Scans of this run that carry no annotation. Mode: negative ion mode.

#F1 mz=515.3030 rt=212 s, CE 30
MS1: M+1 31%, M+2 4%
96.9582, 1
146.1320, 1
188.8142, 1
304.2029, 1
447.2908, 1
515.3031, 100

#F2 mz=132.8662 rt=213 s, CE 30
51.7013, 2
54.7741, 2
55.1780, 2
55.9816, 2
132.8661, 100

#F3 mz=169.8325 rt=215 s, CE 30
132.8663, 33
134.8636, 100
169.8324, 26

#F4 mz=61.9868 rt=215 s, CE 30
61.9868, 100

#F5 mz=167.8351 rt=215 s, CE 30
132.8662, 100
167.8351, 20

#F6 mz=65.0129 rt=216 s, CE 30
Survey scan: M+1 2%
54.1503, 1
65.0129, 100

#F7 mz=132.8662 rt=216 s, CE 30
58.6923, 2
71.7094, 3
128.2661, 2
131.1387, 3
132.8661, 100

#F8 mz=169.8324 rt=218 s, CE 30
132.8662, 33
134.8637, 100
169.8327, 26

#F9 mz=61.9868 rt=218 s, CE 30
59.9879, 1
61.9868, 100

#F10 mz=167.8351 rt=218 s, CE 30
132.8662, 100
167.8352, 19

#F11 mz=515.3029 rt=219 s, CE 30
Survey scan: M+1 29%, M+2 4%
74.0230, 1
96.9583, 3
229.0954, 1
242.7940, 1
407.8222, 1
447.2943, 3
515.3030, 100

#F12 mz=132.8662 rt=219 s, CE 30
59.6688, 2
82.6618, 2
84.2279, 3
100.2387, 3
132.8662, 100

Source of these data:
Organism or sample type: Homo sapiens
Mass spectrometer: Thermo Q Exactive Plus Orbitrap
Material: jejunum lumen supernatant
Time: time point 12
Method: HILIC, negative mode
Sample: factor: Time point 12
Study: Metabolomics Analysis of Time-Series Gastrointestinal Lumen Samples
